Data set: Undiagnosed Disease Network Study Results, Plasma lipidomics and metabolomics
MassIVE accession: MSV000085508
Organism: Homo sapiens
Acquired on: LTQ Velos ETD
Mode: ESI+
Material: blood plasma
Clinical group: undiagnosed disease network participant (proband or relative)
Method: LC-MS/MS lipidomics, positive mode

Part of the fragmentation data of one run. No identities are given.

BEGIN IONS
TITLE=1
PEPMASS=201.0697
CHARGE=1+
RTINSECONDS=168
85.0790 18
95.0698 8
99.1067 7
113.0765 6
123.1097 26
128.0566 6
136.8453 100
141.1610 7
142.9353 4
144.9073 33
154.1614 10
155.9254 12
168.0967 22
169.0985 29
172.9206 10
183.1046 54
183.9586 20
END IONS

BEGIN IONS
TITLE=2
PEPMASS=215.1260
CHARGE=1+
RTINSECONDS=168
214.0900 5
214.1419 18
214.2160 1
215.0536 1
215.0859 12
215.1256 100
215.1685 1
215.1866 1
215.2063 1
END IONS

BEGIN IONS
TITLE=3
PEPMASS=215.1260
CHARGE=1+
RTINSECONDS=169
95.9873 9
141.0942 5
143.0104 3
151.1872 12
155.1483 7
168.9994 8
178.9027 10
182.0827 5
183.0598 10
185.1638 6
187.1375 26
197.2090 100
END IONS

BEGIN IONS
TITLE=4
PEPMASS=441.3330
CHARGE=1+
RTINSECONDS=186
101.9858 66
123.0654 5
128.0560 3
139.9869 26
184.0577 59
258.0852 33
301.1530 13
302.1322 22
312.7963 3
341.1668 100
380.1840 15
423.1530 6
END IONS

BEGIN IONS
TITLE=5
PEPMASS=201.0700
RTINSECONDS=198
88.1178 100
108.9799 6
113.1178 8
132.9872 15
140.8652 29
142.1223 75
144.9680 16
156.1710 9
158.1299 9
171.1100 12
182.8525 40
184.0065 24
END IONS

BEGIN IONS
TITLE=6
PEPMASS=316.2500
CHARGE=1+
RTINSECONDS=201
85.0205 22
155.0608 11
216.0475 3
257.1337 100
END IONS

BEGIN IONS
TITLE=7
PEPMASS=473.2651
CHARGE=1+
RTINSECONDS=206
255.1368 12
272.1564 14
309.2169 12
311.2928 16
311.9825 29
353.1041 13
371.0579 33
375.0199 32
377.2100 14
383.1184 22
385.3389 18
412.8267 38
415.1348 56
426.2114 18
427.1559 19
428.5088 23
432.9481 12
437.2625 20
441.2002 26
455.1498 100
456.3406 57
465.3744 18
END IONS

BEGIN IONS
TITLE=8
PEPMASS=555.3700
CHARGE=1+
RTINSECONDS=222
216.0659 25
298.0947 61
341.0642 27
342.0742 5
367.0117 5
416.2465 6
423.2522 100
428.0793 4
457.0036 13
458.2261 3
468.0421 4
469.8882 4
492.9994 7
495.1534 6
496.9372 15
497.5476 3
511.8527 4
519.0046 4
536.6605 6
537.3621 15
538.1282 8
547.0284 10
END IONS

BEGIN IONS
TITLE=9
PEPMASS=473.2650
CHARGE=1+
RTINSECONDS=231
175.1305 9
237.0534 10
271.0573 11
299.0882 11
303.1792 10
343.2184 11
353.2262 16
359.3568 8
370.8885 18
375.0631 23
385.1678 35
389.7723 8
412.9269 31
414.2898 12
415.2243 15
429.2264 12
437.3212 74
445.5253 9
454.3393 34
455.2659 100
456.2268 18
465.0843 10
END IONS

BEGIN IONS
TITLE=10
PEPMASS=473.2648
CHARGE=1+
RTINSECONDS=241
295.9701 20
300.1298 26
353.4316 20
355.1579 18
368.4273 23
377.3329 20
385.2800 28
386.7680 24
399.2699 58
408.9412 29
411.3072 19
413.2487 76
415.2910 40
416.2742 17
427.4601 16
431.2142 38
437.4108 54
445.5270 14
454.7567 61
455.4296 100
456.1534 19
464.7134 31
END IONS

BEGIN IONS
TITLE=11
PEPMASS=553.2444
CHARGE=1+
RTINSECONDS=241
109.9346 5
195.0418 30
212.8853 6
244.2410 6
256.8421 6
273.0798 6
367.8217 7
369.1812 9
439.1278 48
495.1917 100
END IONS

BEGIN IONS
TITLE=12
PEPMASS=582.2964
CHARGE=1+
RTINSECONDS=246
165.0311 2
195.0419 36
245.0918 2
313.1200 6
369.1830 15
383.0623 2
439.1285 72
495.1911 100
END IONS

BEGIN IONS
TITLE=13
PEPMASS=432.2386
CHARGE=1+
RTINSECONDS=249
320.9684 3
373.0098 2
396.3150 18
414.2873 18
415.1809 100
END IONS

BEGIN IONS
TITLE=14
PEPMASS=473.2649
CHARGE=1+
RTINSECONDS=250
136.9464 16
236.9848 9
262.9706 55
300.1824 9
341.2092 14
353.4323 32
357.3343 8
363.3623 10
371.1265 18
373.1247 16
385.3521 57
397.1120 14
399.2938 11
415.2457 100
417.1988 21
426.2235 8
429.0678 18
436.8443 33
440.0426 14
441.2179 30
442.9686 9
455.3864 69
END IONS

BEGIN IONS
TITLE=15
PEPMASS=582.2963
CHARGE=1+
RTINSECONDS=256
165.0311 2
195.0419 38
245.0937 3
313.1197 6
369.1829 12
439.1283 77
495.1910 100
END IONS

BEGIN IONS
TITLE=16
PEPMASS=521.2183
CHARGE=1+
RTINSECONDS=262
123.0181 5
216.0643 7
256.2992 4
260.1436 6
264.3260 11
280.2682 6
282.2929 6
385.0786 5
391.7744 10
401.3389 5
413.8542 9
423.0580 5
460.9736 10
462.4961 6
463.2162 5
479.3688 5
489.1837 6
490.7032 6
502.4663 100
503.3693 55
504.3766 48
508.1675 4
END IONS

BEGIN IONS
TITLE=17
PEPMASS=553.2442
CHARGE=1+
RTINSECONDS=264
92.9233 6
195.0420 22
204.0852 7
204.8797 7
209.9863 6
217.8441 6
318.3065 6
407.0903 11
434.1777 7
439.1276 56
495.1909 100
END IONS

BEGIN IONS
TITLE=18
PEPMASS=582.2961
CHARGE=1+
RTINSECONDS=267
165.0313 3
195.0419 40
245.0937 3
313.1201 5
369.1826 12
383.0650 2
439.1284 77
495.1910 100
END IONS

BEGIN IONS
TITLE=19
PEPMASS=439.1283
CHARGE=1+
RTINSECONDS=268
164.9535 3
178.9599 3
194.9398 80
259.0930 2
283.0580 8
313.0503 100
382.9654 41
421.1692 3
END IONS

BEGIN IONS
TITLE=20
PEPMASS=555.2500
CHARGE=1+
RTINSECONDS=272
457.0433 3
495.0616 41
496.0895 100
497.0944 74
536.5377 3
537.3576 5
END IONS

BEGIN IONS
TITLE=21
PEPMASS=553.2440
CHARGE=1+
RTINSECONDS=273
90.9586 7
195.0407 14
207.2620 7
243.0258 6
250.9808 6
270.0012 8
272.1786 7
369.1831 10
387.7264 6
415.2751 7
439.1275 53
467.0885 7
495.1902 100
537.5151 9
END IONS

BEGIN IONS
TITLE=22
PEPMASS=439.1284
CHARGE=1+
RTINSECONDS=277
164.9448 3
195.0128 100
259.1151 3
283.1736 5
313.1233 53
383.0678 40
421.3400 4
END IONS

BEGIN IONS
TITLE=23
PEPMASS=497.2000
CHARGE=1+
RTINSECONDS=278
115.9142 2
165.0309 7
179.0467 6
181.0259 10
182.0293 5
189.0309 2
195.0417 63
196.0453 34
197.0464 31
284.1142 3
285.1158 3
312.1556 3
313.1224 8
314.1247 12
315.1261 16
369.1823 8
370.1836 10
371.1887 40
385.0699 6
440.1319 29
441.1338 100
497.1970 78
END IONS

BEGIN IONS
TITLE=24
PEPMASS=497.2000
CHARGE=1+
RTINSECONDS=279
195.0321 5
195.9918 3
370.1890 4
439.1410 23
440.1213 100
441.0828 86
END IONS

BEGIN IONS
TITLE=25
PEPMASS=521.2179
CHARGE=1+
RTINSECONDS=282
205.1195 5
264.2710 15
280.2482 10
281.2594 7
347.3744 8
373.2921 6
391.4486 6
401.3466 6
405.2341 5
407.3617 4
414.7623 4
458.7161 4
460.7498 8
461.4535 4
477.0600 5
485.3770 13
489.2460 4
492.0238 4
494.4221 5
502.5030 100
503.3724 97
504.2736 29
END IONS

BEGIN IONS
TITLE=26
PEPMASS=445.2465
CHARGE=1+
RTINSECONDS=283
208.9714 9
223.1534 9
291.3205 5
303.3531 7
326.3564 7
329.3446 5
333.0346 6
341.0278 7
343.2731 5
357.2298 11
369.2769 7
374.0694 6
385.2032 16
387.1367 15
391.2428 8
399.2979 16
409.2776 47
417.1839 10
423.8474 6
426.3826 13
427.3080 97
428.9489 100
END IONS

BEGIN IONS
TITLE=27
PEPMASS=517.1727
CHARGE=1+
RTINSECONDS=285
223.1998 5
237.2054 7
254.8293 5
283.0169 4
333.0950 4
337.1412 6
357.2902 5
381.2296 4
383.3497 4
403.2555 7
418.9495 6
422.8130 6
456.9952 8
458.9947 19
463.3560 7
473.2765 4
474.9368 4
481.3932 12
499.2195 42
500.2328 5
508.6978 5
517.1715 100
END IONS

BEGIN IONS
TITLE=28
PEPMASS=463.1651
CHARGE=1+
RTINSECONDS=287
147.1315 2
189.0811 5
245.1270 5
252.9998 5
274.9861 26
351.0357 17
402.9603 3
407.0659 100
427.4077 2
444.3931 3
445.3028 8
END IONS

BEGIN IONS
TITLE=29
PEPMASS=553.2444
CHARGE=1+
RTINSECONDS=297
479.2954 3
491.2071 2
492.9804 10
495.1469 100
509.1515 2
517.3558 5
534.6398 9
535.4231 11
536.3256 2
540.9893 3
544.4550 5
END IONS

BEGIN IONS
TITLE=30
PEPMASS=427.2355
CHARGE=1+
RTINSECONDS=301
128.9346 9
185.1108 8
204.1080 6
255.0601 11
257.3216 7
269.2042 58
287.1588 11
315.2737 7
334.1686 7
334.8088 6
339.0731 7
343.1544 7
353.1843 6
364.8601 9
367.1286 32
368.2792 9
369.2961 19
381.2080 14
391.2843 22
395.2272 10
409.1930 100
410.2170 35
END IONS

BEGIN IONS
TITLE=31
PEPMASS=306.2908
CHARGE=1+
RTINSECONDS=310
99.0537 12
117.1331 11
121.0235 27
125.1287 53
150.1646 12
157.1068 18
165.1132 14
168.9288 10
193.0979 13
209.1020 24
221.0295 20
224.1895 17
229.1440 48
231.8213 17
243.9337 18
249.2388 21
266.0237 10
270.1359 26
274.2073 18
286.9313 30
288.2448 100
289.3185 75
END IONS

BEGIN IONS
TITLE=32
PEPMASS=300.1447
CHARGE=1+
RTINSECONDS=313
83.0309 11
93.0878 7
114.0963 9
126.0064 9
172.1948 14
174.0684 11
195.1831 9
198.0284 13
199.8928 13
202.0790 6
212.1936 7
214.9472 19
242.1645 6
243.0925 7
254.2690 28
258.9006 33
264.1255 9
272.3003 12
282.1898 100
283.1697 68
291.7662 29
297.2947 6
END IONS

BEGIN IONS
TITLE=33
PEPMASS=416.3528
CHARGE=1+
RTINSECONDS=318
110.8637 9
133.9331 9
150.9946 9
257.7927 9
267.2217 9
283.1651 21
311.2140 14
312.1656 9
313.1770 10
325.1125 19
331.1937 7
356.1439 9
357.2218 20
358.2462 24
367.2029 11
371.8634 16
372.9890 12
380.2338 16
385.2529 10
398.2812 84
399.1196 100
400.0413 7
END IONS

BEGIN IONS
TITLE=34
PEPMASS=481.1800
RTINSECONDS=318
181.0262 22
189.0312 11
245.0939 38
301.1561 3
369.0506 8
425.1125 100
481.1745 35
END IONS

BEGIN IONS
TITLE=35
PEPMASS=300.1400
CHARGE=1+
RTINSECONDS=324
100.0788 9
140.1710 9
172.1376 15
174.9311 9
179.0779 9
199.1445 12
223.1873 7
226.0414 7
230.1942 9
237.1392 7
240.1287 8
241.0220 19
242.1124 25
252.1196 7
255.1353 8
256.1846 8
257.9780 7
264.1075 8
272.3144 8
277.1239 13
282.2037 100
283.2346 82
END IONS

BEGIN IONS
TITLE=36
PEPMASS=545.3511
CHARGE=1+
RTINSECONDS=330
123.1103 8
184.0410 13
191.0775 13
209.1219 9
263.2808 9
267.0222 9
357.0534 12
375.2454 13
385.1112 16
401.2612 16
471.4597 8
484.4439 11
485.0908 65
486.1768 27
487.2481 48
491.0543 22
500.8654 14
503.1503 16
509.2517 14
516.4207 9
527.2542 100
528.4002 50
END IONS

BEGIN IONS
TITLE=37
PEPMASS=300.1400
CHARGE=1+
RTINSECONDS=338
114.0607 3
128.0316 4
166.1658 2
187.2172 4
197.0983 2
200.1803 5
205.0320 3
212.1394 2
222.2152 2
226.2439 6
229.1802 5
232.1855 2
240.0901 13
241.0214 10
242.1253 3
244.2392 8
254.2618 8
258.1479 3
264.9954 11
269.1454 3
282.1302 100
283.1122 90
END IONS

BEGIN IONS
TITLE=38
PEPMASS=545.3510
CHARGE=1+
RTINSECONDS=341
184.0130 13
225.0419 9
282.9526 10
359.1620 9
375.3829 12
389.2080 9
406.9998 12
429.2173 18
447.0647 10
458.5044 10
460.9432 20
468.9773 18
483.2834 10
485.0050 80
485.9907 16
487.1219 37
501.3268 17
509.2990 30
511.3379 10
513.3630 17
527.2140 100
528.1855 24
END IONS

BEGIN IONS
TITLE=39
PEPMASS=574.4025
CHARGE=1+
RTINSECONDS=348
169.0432 8
193.0896 9
280.2296 7
292.1555 8
323.0364 7
364.7869 6
409.0409 12
419.3577 13
431.2472 21
452.2565 29
476.2213 9
486.1350 10
487.2741 100
489.4681 16
514.1423 11
514.9649 7
516.1678 16
516.9833 7
539.3182 12
555.4696 20
556.3478 57
557.3375 58
END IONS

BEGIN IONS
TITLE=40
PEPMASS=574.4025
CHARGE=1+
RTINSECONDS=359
330.0944 8
348.9089 7
356.2657 9
399.4620 11
400.3221 8
420.4514 16
431.2702 31
448.3997 8
451.2835 13
452.3966 31
487.2563 100
498.0620 9
503.0821 13
507.5672 9
511.1597 8
516.3134 18
538.2480 13
541.3573 8
554.2629 9
555.6658 35
556.4570 62
557.3951 41
END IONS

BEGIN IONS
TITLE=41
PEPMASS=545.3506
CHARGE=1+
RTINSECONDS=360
183.9856 20
200.0994 13
211.1617 19
231.0237 10
265.0007 19
384.3656 18
386.3370 12
422.3055 13
424.0128 32
460.0562 31
469.1899 11
471.3053 32
485.0873 70
486.1645 47
487.2606 51
501.1617 11
509.3827 18
515.5909 24
526.2912 73
527.2825 100
536.6976 36
545.3432 45
END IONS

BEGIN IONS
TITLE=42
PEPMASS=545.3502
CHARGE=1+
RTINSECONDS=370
155.1291 20
197.1512 31
239.1414 21
267.3210 20
279.3480 30
345.1837 19
355.1777 16
399.2730 29
415.3542 21
431.4620 17
457.0659 21
458.1741 17
461.0608 32
466.0692 16
485.0623 70
485.9459 23
487.2587 32
489.3254 18
526.3788 86
527.3158 100
527.9366 35
536.8800 43
END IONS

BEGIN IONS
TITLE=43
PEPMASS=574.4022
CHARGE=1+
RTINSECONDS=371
102.0215 2
123.1499 2
133.9711 2
221.0061 2
269.7120 2
298.8074 2
298.8174 2
302.2806 2
319.1119 5
367.2907 2
369.3288 2
375.1719 100
431.2346 77
487.2984 19
517.8223 2
END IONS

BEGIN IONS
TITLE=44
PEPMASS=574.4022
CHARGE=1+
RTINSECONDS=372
384.1704 2
389.3786 3
403.9962 2
431.1459 30
445.5038 2
481.2047 2
486.5464 6
487.1913 100
503.0045 3
514.2099 5
537.7403 2
555.3164 10
556.2832 8
557.3548 3
565.1030 3
END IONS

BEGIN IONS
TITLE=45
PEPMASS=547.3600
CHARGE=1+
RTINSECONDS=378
353.1730 2
385.2863 3
391.3708 2
403.3376 3
406.3102 6
415.4047 2
448.7871 3
459.2066 2
475.1642 3
487.2224 13
488.1727 7
489.1323 4
503.2762 2
511.3815 5
515.2850 5
525.3992 4
528.4033 7
529.3776 33
530.3076 100
537.4532 5
538.2275 8
538.8728 3
END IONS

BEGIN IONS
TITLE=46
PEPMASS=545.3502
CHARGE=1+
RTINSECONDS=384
124.9582 2
183.9987 100
185.0208 16
485.0042 2
526.3131 30
527.2896 67
END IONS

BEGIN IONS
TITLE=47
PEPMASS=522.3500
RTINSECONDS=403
104.1070 26
105.1102 9
184.0736 100
185.0772 37
186.0779 26
457.4053 4
458.4075 6
468.3930 4
485.3989 3
486.4012 5
503.4117 3
504.3344 10
504.4109 5
522.3459 43
END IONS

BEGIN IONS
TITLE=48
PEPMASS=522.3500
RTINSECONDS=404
184.0198 36
185.0451 15
186.0364 10
485.4105 3
486.3744 3
502.3300 3
503.3495 27
504.3236 100
END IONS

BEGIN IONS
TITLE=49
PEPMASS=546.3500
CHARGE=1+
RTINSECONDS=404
104.1069 38
105.1102 11
125.0002 3
167.9798 6
184.0736 100
185.0773 35
185.9906 3
186.0781 21
485.2045 9
503.2151 3
528.3347 6
546.3459 13
END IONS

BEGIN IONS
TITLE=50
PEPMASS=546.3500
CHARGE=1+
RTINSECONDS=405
183.9534 40
184.9571 12
185.9730 4
485.1128 3
526.2969 3
527.2804 100
528.2407 92
529.2379 37
END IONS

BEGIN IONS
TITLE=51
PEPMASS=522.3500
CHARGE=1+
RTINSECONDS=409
104.1070 44
105.1102 14
184.0737 100
185.0773 38
186.0780 25
503.3345 2
504.3364 12
522.3461 26
END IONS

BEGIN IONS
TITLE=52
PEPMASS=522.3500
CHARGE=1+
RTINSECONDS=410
183.9850 33
184.9694 12
185.9763 8
502.2325 4
503.2658 56
504.2370 100
END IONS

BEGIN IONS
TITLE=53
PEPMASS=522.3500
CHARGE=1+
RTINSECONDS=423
183.9726 12
184.9851 7
186.0634 4
392.3031 3
440.3217 2
457.2832 9
458.3629 10
461.0860 28
467.2789 5
468.3532 9
485.3369 12
486.3163 19
502.3386 3
503.3380 18
504.2667 100
522.3577 2
END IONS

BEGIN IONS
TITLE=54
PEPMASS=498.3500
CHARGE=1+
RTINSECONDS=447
104.1069 37
105.1102 12
184.0736 100
185.0772 34
186.0779 18
479.3329 5
480.3355 6
498.3465 17
END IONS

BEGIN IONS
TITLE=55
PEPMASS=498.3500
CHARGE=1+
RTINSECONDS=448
104.0616 8
105.0512 2
184.0035 29
184.9895 9
479.2786 100
480.1939 20
END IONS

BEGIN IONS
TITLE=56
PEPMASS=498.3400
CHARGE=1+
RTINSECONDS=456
104.1069 44
105.1102 14
184.0735 100
185.0772 38
186.0779 26
315.2810 2
479.3323 3
480.3357 10
498.3460 26
END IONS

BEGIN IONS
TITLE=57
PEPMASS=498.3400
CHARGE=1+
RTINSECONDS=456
104.0704 10
105.0379 4
184.0294 41
185.0459 17
186.0543 7
478.3725 5
479.3377 100
480.3385 96
END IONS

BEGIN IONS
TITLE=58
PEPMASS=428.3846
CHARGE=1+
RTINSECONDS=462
91.0476 99
93.9716 84
94.0633 85
112.9352 92
124.9803 86
139.0359 90
164.0287 85
206.1765 100
239.2604 89
278.2818 94
302.1488 86
END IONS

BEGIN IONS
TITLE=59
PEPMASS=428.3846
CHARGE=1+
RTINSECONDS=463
129.0004 7
232.0361 6
243.1715 8
256.1414 13
264.2472 6
269.3337 14
270.3075 9
311.2050 11
312.2562 7
318.9620 25
341.0911 26
355.2376 7
364.7551 8
368.2952 77
369.3518 15
370.3185 27
392.3788 9
393.3757 9
394.3978 6
398.4272 12
410.3653 100
411.3099 41
END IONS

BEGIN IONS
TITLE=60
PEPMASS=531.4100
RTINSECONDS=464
104.1069 51
105.1101 16
184.0735 100
185.0772 34
186.0779 26
348.3379 2
513.3949 18
531.4039 78
END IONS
